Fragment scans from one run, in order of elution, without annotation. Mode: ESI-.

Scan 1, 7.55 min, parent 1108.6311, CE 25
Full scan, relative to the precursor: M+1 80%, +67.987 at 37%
(112.985,999), (994.638,416), (260.744,309), (179.056,306), (446.475,238), (118.130,231), (125.978,217)

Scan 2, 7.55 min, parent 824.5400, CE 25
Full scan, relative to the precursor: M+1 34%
(171.103,999), (255.234,659), (764.510,591), (301.218,566), (301.902,562), (201.115,519), (254.222,443), (125.096,397), (559.006,365), (302.220,357)

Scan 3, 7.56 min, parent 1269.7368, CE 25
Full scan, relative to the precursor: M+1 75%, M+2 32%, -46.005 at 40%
(111.001,999), (629.968,987), (184.781,935), (114.891,904), (478.817,895), (553.184,886)

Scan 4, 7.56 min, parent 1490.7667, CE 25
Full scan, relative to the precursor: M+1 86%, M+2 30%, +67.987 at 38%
(290.090,999), (1354.791,530), (87.008,402), (101.024,194), (295.232,169), (554.094,158)

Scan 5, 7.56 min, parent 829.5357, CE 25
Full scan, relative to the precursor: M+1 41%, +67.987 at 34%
(112.985,999), (301.946,132), (701.525,121), (327.908,58), (111.844,56), (243.165,56), (231.266,56)

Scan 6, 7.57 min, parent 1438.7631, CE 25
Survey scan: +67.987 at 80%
(290.090,999), (1434.120,686), (326.244,662), (402.260,661), (860.593,630), (154.201,606), (404.399,601)

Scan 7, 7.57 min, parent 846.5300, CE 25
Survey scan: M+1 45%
(251.201,999), (327.233,835), (112.984,597), (129.974,560), (135.118,545)

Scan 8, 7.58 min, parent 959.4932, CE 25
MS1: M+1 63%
(174.956,999), (112.985,628), (661.235,289), (468.008,277), (394.129,268), (440.839,237)

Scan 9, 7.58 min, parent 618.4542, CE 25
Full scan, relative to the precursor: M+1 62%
(393.375,999), (618.454,424), (224.069,102), (122.150,49), (81.881,39)

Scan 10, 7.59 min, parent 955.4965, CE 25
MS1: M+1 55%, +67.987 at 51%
(281.250,999), (819.519,559), (327.234,276), (152.996,92), (265.758,82), (304.916,76), (629.817,73), (297.069,68), (129.890,66), (152.022,62)

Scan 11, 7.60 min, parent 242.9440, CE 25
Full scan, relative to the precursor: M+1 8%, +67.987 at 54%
(174.956,999), (146.961,262)

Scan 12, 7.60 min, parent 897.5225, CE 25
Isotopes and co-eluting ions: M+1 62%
(112.985,999), (301.947,216), (530.416,122), (199.942,109), (369.325,100), (180.973,100)

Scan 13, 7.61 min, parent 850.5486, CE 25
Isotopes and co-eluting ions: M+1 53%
(281.250,999), (171.102,686), (667.566,482), (253.216,459), (105.890,417), (845.113,410), (125.096,392), (105.140,361), (198.802,359)

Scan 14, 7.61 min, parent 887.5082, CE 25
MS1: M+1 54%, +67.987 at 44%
(281.250,999), (819.520,483), (327.235,285), (283.245,114), (152.996,96), (463.226,38)

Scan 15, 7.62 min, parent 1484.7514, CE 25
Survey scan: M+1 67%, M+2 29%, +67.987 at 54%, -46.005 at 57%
(301.946,999), (578.086,875), (192.416,782), (113.335,709)

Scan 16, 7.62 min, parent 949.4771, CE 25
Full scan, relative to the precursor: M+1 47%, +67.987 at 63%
(328.997,999), (881.516,327), (593.234,172), (639.231,154), (310.986,138), (296.987,110), (273.018,110), (184.107,108), (254.958,107), (236.948,105)

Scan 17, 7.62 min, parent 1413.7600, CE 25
(290.088,999), (768.830,776), (144.992,750), (1011.363,741), (887.437,739), (528.874,652), (110.013,593)

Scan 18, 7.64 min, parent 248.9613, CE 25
(112.985,999), (180.912,85)

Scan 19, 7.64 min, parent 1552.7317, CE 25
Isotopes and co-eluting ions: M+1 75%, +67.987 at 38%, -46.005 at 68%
(915.143,999), (76.236,944), (1414.751,932), (326.183,922), (192.861,920), (1210.839,887), (183.951,844), (98.589,807)

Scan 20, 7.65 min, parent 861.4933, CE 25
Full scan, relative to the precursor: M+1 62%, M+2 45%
(255.234,999), (793.506,894), (327.233,396), (283.247,265), (240.832,224), (221.213,223), (243.108,216)

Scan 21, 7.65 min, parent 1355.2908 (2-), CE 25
(290.089,999), (87.008,444), (1063.695,124), (1064.696,111), (291.092,95), (101.024,85), (142.051,70), (143.035,68), (113.024,66), (860.612,65)

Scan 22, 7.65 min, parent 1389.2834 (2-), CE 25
(301.899,999), (1354.787,882), (290.089,815), (1355.795,693), (1167.066,472), (1734.059,468), (365.964,455), (318.578,453), (1259.178,434), (922.765,433)

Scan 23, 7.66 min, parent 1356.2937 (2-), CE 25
(290.089,999), (87.008,476), (291.093,236), (1064.699,132), (101.024,103), (100.039,88), (1065.695,83), (113.024,80), (89.024,79), (142.050,77)

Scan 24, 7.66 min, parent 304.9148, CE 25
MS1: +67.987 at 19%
(174.956,999), (146.961,142), (304.915,34)

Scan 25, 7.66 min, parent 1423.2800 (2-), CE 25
(1355.795,999), (290.089,719), (1354.786,615), (87.008,373), (1377.764,265), (312.071,264), (1063.693,164), (1376.758,138), (1064.693,121), (2250.083,70)

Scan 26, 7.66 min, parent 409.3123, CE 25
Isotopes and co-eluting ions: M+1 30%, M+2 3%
(409.313,999)

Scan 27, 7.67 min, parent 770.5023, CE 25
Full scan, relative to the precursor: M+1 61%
(281.250,999), (506.329,561), (255.234,189), (277.218,189), (212.794,118), (159.160,113), (90.917,101)

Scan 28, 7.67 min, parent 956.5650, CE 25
(956.567,999), (820.527,351), (281.250,281), (282.255,164), (328.239,160), (152.994,78), (376.985,62)

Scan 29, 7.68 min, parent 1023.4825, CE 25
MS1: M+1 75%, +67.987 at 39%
(819.518,999), (281.250,748), (327.235,347), (112.985,219), (283.244,205), (114.872,150), (112.890,149), (349.739,130), (237.903,126)

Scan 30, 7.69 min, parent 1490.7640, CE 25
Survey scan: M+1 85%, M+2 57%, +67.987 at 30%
(290.089,999), (87.008,545), (1354.793,373), (682.963,199), (84.868,171)

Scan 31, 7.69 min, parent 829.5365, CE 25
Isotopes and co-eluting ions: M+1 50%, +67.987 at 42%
(112.985,999), (301.903,187), (594.346,147), (625.209,120), (165.177,99)

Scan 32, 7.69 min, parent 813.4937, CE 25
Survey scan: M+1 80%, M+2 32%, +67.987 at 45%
(281.249,999), (253.218,993), (745.509,702), (215.015,212), (312.098,128), (309.101,115), (375.676,114)

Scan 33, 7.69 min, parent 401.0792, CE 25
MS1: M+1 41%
(331.110,999), (357.089,579), (112.985,436), (313.100,281), (96.063,213), (249.226,203), (287.879,192), (191.190,186)

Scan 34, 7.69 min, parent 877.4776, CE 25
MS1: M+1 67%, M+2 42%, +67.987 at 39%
(281.249,999), (819.522,738), (327.235,592), (301.952,361), (283.244,296), (192.846,204), (563.483,195), (329.712,167), (751.367,160)

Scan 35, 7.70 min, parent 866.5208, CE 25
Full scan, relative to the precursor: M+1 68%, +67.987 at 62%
(112.985,999), (448.771,229), (83.006,205), (346.807,204), (118.892,185)

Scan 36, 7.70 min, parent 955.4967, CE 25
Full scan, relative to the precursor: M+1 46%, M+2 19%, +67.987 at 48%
(281.250,999), (819.522,919), (327.234,538), (283.244,220), (112.985,108), (152.995,82), (864.343,80), (530.739,79), (534.905,75), (139.030,73)

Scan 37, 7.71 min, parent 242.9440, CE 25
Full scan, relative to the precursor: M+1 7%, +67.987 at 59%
(174.956,999), (146.961,264)

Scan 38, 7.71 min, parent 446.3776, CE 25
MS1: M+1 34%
(446.378,999), (174.956,100), (242.943,44), (208.226,22), (86.118,20), (155.142,19)

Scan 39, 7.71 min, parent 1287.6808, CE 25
(290.089,999), (1151.707,514), (87.008,450), (312.072,346), (301.952,269), (690.516,170), (1195.632,151), (379.926,149), (1171.348,146), (1173.673,141)

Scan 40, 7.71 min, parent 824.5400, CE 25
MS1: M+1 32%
(227.203,999), (228.206,458), (313.827,386), (300.307,375), (736.574,373), (670.524,366), (744.625,352), (226.260,348), (90.004,346), (791.390,336)

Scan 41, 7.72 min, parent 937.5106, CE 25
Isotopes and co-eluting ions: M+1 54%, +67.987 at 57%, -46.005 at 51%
(869.521,999), (303.237,323), (267.238,201), (534.057,193), (374.126,178), (86.883,176)

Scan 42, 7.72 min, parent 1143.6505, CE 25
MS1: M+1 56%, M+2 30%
(1143.651,999), (940.571,18), (96.959,17), (992.984,7), (313.129,6)

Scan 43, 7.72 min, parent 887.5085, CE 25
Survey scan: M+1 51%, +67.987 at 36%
(281.250,999), (819.519,817), (327.234,636), (283.244,212), (152.995,99), (215.253,32), (229.198,31)

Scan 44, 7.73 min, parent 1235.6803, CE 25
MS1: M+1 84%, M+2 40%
(306.085,999), (328.067,672), (301.954,644), (290.091,510), (856.986,462), (87.008,446), (1189.661,411), (1167.684,383), (101.027,375), (111.936,332)

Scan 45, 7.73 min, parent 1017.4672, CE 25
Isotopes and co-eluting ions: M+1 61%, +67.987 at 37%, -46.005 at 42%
(174.926,999), (374.849,997), (150.041,923), (136.856,859)

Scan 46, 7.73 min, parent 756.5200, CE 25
(303.234,999), (279.233,871), (696.505,818), (152.995,570), (426.428,525), (593.732,489), (337.928,439)

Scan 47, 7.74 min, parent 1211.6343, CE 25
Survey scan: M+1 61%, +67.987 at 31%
(1143.649,999), (290.089,351), (841.727,199), (1055.754,192), (509.457,188), (116.082,156), (139.098,150), (290.051,145)

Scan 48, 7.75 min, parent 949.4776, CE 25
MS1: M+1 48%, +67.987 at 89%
(328.996,999), (593.234,198), (881.527,176), (310.987,170), (639.228,162), (217.956,138), (236.950,126), (255.299,120), (432.728,104)

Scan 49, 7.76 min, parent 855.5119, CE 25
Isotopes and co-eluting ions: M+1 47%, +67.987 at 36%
(112.985,999), (659.514,102), (180.973,93)

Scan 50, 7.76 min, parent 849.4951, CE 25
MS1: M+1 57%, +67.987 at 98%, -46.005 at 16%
(174.956,999), (146.961,256), (789.534,36), (301.219,33)

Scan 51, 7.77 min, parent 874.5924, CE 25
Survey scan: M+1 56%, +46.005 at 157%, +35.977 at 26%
(874.595,999), (179.056,726), (161.045,509), (101.024,461), (532.475,405), (89.024,383), (301.947,323), (113.024,258), (694.536,248), (221.067,226)

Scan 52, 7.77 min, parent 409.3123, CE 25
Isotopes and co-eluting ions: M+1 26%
(409.313,999), (301.901,16), (117.049,9), (305.809,9), (104.096,8)

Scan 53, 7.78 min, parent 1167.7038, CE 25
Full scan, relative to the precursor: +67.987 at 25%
(306.085,999), (87.008,393), (1167.705,337), (158.045,154), (75.008,90), (1077.548,79), (177.136,78), (88.078,73), (154.051,71), (926.325,70)

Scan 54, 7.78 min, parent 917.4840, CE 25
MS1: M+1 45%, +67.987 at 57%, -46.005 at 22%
(174.956,999), (242.944,145), (146.961,93), (301.952,41)

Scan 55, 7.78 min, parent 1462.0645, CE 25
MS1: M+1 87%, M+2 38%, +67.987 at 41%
(112.985,999), (659.516,326)

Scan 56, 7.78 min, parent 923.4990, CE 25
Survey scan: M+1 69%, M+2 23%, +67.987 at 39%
(112.985,999), (180.973,88), (248.962,82), (514.924,36), (328.236,33), (127.079,32), (863.556,31), (519.006,30)

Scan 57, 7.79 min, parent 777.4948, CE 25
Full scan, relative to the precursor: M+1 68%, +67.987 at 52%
(102.956,999), (659.515,97), (253.216,62), (170.103,61), (248.802,58), (287.843,54), (90.033,51)

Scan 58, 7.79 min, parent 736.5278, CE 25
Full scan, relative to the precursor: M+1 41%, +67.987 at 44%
(659.516,999), (302.222,706), (301.218,656), (303.224,523), (254.221,469), (253.218,347), (258.231,303), (685.575,235), (257.227,216), (90.995,204)

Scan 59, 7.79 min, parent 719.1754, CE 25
(659.516,999), (168.043,191), (78.958,41)

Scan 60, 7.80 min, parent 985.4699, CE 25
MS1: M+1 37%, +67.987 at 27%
(174.956,999), (242.944,424), (146.961,72), (324.088,43), (841.310,40), (391.459,38), (362.666,35)

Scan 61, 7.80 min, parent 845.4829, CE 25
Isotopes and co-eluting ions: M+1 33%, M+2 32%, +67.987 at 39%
(307.265,999), (102.956,412), (327.235,282), (659.517,123), (283.245,121), (112.986,81), (296.963,68), (80.052,65), (416.820,62), (217.781,60)

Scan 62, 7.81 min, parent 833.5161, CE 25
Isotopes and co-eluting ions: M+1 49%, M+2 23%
(158.978,999), (115.920,335), (130.983,234), (833.508,129), (134.078,81), (281.252,79), (279.259,71), (289.337,67)

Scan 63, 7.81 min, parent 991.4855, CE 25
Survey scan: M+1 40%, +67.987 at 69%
(112.985,999), (180.973,313), (248.961,231), (749.420,92), (752.005,89), (236.190,85)

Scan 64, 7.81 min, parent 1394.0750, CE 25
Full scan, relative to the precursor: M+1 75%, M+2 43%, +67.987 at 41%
(659.516,999), (168.043,59)

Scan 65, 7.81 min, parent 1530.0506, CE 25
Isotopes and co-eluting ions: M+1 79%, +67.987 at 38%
(112.985,999), (659.517,306), (180.973,108), (301.947,58), (1132.161,43), (405.687,36), (169.480,36), (77.169,35), (324.618,34), (75.808,33)

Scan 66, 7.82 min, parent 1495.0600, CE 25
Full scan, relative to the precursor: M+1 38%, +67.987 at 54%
(281.249,999), (820.529,970), (819.526,692), (327.235,471), (282.255,317), (283.244,299), (659.515,271), (328.235,204), (832.028,195), (422.472,189)

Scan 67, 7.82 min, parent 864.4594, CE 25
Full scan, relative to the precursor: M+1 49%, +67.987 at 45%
(267.970,999), (301.904,313), (520.203,236), (804.440,199), (694.779,177), (85.081,157), (239.164,141)

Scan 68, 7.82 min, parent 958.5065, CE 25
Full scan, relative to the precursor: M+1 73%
(112.985,999), (316.702,102), (825.372,89), (398.248,85), (615.296,81)

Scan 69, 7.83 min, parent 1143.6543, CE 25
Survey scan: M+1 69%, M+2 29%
(1143.651,999), (141.919,57), (143.849,56), (109.110,55)

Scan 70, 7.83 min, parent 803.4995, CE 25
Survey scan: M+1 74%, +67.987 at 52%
(659.517,999), (128.959,407), (253.219,275), (301.219,269), (302.222,195), (78.958,155), (324.866,152), (168.043,143), (196.048,142), (215.140,142)

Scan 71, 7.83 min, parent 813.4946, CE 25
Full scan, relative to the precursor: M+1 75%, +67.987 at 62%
(253.218,999), (281.248,823), (745.512,681), (301.904,261), (152.995,159), (648.886,114), (136.080,110), (704.471,109)

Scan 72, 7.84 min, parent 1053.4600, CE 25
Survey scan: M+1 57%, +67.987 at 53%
(174.956,999), (242.945,653), (310.931,238), (901.164,147), (750.300,147), (891.233,143), (339.664,135), (642.149,131), (380.387,131), (378.294,129)

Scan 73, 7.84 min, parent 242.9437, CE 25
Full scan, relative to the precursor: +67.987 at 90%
(174.956,999), (146.961,280)

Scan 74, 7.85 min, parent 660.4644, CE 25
(168.043,999), (78.958,376), (169.047,129), (122.985,49)

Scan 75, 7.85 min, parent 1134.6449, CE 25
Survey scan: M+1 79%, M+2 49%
(112.985,999), (301.944,456), (707.864,432), (1020.647,383), (707.993,336)

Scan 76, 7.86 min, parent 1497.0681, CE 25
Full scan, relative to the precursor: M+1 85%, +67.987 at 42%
(659.516,999), (213.907,104), (168.043,68), (281.250,56), (327.234,53), (762.507,48), (660.525,45), (349.715,38), (821.341,37), (412.994,36)

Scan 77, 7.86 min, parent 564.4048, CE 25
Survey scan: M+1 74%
(367.359,999), (564.406,460), (196.038,113), (217.073,110), (121.057,72)

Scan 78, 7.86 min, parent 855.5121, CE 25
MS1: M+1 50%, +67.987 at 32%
(112.985,999), (180.972,114), (659.517,95)

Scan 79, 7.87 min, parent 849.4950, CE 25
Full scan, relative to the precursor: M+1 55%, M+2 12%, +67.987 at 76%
(174.956,999), (253.217,249), (146.961,212), (254.220,112), (789.534,92), (301.218,37), (217.255,31), (763.712,31)

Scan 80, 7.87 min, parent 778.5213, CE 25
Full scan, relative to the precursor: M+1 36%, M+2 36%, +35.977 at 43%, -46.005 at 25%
(778.517,999), (102.956,99), (301.905,44), (311.158,21), (153.169,18)

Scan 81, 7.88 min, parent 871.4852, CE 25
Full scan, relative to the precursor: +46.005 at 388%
(112.985,999), (261.094,330), (197.378,309), (158.325,298), (107.273,275)

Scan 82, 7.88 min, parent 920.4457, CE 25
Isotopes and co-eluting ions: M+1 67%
(174.956,999), (146.961,80), (91.105,42), (116.910,42), (242.945,42), (91.921,38)

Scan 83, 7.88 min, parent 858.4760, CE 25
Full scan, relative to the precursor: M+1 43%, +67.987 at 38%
(112.985,999), (180.973,84), (241.013,63), (281.249,44), (152.995,31)

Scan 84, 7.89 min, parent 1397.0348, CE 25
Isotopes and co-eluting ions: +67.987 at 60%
(659.517,999), (227.203,99), (168.043,98), (78.958,58), (659.641,51), (662.484,41), (660.511,39)

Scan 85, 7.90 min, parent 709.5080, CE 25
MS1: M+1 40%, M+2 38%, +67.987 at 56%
(659.516,999), (168.043,239), (641.671,67), (121.077,62), (576.105,60), (421.305,60), (470.930,55)

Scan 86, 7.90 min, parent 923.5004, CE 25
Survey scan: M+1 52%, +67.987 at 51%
(112.985,999), (180.972,195), (431.349,92), (606.754,81)

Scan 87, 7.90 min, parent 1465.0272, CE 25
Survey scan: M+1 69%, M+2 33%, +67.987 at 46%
(112.985,999), (659.508,473), (525.975,91), (263.321,90), (316.924,86), (438.157,86), (207.974,80), (99.885,67)

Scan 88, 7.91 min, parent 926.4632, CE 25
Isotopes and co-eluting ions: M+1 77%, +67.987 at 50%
(112.985,999), (180.973,131), (248.900,63), (314.282,38), (194.068,36), (255.784,32)

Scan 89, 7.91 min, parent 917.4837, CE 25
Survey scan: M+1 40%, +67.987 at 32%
(174.956,999), (112.985,376), (301.947,151), (242.945,134), (146.961,92), (102.956,90), (389.084,79), (789.482,77), (299.162,74), (800.520,73)

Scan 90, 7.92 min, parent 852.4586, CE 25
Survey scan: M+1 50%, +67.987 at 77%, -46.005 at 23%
(174.956,999), (146.961,288), (118.966,44), (329.074,41), (172.158,31)

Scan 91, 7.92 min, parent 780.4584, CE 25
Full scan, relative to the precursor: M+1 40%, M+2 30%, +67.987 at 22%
(102.956,999), (308.751,104), (121.868,95)

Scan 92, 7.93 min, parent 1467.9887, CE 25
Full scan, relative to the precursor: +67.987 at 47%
(112.985,999), (227.202,200), (579.506,91), (662.488,85), (170.108,74), (191.236,72), (80.087,71), (441.737,70), (550.900,65), (312.982,64)

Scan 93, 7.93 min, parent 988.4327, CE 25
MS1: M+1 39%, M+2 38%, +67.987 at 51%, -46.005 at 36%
(174.956,999), (242.945,309), (538.944,53), (562.577,49), (77.975,45), (164.170,45)

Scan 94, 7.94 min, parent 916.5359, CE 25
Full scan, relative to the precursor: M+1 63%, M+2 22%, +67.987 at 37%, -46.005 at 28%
(112.985,999), (102.956,158), (301.948,120), (362.701,67), (594.029,55), (95.918,52), (254.303,50), (262.798,50)

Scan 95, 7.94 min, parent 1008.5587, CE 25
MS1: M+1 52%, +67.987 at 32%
(940.568,999), (203.585,103), (340.437,88), (260.062,84), (89.941,81)

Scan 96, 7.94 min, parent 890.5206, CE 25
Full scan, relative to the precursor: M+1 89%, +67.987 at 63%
(112.985,999), (267.969,223), (420.824,128), (808.943,127), (294.718,126), (253.017,120)

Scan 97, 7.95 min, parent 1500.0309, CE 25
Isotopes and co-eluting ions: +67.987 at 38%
(78.526,999), (78.013,950), (170.816,900), (411.807,849), (111.768,816)

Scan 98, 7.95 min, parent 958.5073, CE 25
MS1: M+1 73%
(112.985,999), (301.906,363), (765.931,203), (672.801,191), (440.991,180), (131.882,174), (289.005,170)

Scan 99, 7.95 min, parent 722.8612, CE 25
(227.202,999), (662.479,209), (228.206,90), (663.483,68), (255.234,50), (452.280,33), (199.171,33)

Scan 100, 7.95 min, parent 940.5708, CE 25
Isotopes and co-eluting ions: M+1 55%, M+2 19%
(940.572,999), (301.904,12), (96.959,10), (102.956,7), (353.426,6), (189.902,6), (376.153,6)

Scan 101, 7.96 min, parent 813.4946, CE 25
(112.985,999), (685.533,87), (281.249,60), (745.504,49), (253.218,43)

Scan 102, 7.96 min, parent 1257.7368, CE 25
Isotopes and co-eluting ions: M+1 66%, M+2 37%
(530.618,999), (241.815,887), (118.126,871), (255.877,839)

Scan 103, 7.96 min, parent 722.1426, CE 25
(227.202,999), (662.480,269), (255.234,56), (199.170,40), (452.282,37)

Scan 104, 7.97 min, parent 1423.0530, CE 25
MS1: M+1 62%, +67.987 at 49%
(685.532,999), (227.203,118), (168.043,90), (662.480,57), (745.523,43), (78.958,32)

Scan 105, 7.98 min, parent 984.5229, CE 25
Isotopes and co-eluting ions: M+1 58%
(112.985,999), (618.583,99), (815.218,90), (609.197,85), (222.783,81), (710.088,78), (632.183,75), (128.866,71)

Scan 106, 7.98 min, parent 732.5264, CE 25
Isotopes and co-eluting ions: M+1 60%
(271.228,999), (253.218,669), (686.526,476), (279.233,437), (281.252,416), (243.197,411), (506.459,358), (672.515,334), (89.024,249), (238.782,204)

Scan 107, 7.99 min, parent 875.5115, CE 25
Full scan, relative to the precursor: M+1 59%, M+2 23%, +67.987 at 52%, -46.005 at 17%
(174.956,999), (146.961,240), (118.966,36)

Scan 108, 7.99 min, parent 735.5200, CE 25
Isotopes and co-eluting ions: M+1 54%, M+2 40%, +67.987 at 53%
(685.532,999), (168.043,203), (78.958,61), (271.230,52), (301.219,41), (272.231,38), (301.945,37), (735.518,34), (254.223,31), (302.221,30)

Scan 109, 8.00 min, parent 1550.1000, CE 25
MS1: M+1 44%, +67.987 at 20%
(685.532,999), (686.535,733), (168.043,161), (78.958,75), (253.217,66), (789.528,64), (382.658,51), (174.958,47), (145.335,43), (248.605,42)

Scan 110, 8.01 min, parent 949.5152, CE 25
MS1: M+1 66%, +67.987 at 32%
(112.985,999), (180.973,112), (248.964,91), (708.178,53), (644.456,45), (429.222,43)

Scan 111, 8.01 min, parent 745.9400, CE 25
(685.532,999), (168.043,328), (686.535,298), (78.958,102)

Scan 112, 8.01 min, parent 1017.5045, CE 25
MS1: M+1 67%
(112.985,999), (180.972,189), (886.807,151), (310.868,148), (256.868,140), (494.176,140), (271.721,127), (188.087,125)

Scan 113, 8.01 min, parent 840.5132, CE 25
(112.985,999), (779.534,955), (396.896,948), (177.817,904), (264.124,891), (446.966,886), (765.584,861), (97.027,751)

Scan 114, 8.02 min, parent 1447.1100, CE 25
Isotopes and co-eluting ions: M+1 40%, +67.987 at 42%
(685.532,999), (686.535,839), (168.043,144), (78.958,50), (301.950,32), (281.249,31)

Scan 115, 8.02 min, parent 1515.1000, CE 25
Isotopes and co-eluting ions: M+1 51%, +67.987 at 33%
(112.985,999), (685.534,213), (686.537,199), (78.958,33), (113.988,32)

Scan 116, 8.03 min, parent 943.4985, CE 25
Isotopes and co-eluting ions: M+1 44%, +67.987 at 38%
(174.956,999), (242.944,117), (146.961,102), (389.660,30)

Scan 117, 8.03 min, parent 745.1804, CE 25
(685.532,999), (168.043,198), (78.958,58)

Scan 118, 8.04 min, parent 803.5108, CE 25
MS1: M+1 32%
(102.956,999), (301.905,295), (227.218,117), (282.824,108), (263.190,107), (185.038,102)

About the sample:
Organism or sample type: Homo sapiens
Instrument: ABI Sciex 6600 TripleTOF
Strain: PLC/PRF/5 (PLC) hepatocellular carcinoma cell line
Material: Cultured cells
Genotype: wild type
Sample: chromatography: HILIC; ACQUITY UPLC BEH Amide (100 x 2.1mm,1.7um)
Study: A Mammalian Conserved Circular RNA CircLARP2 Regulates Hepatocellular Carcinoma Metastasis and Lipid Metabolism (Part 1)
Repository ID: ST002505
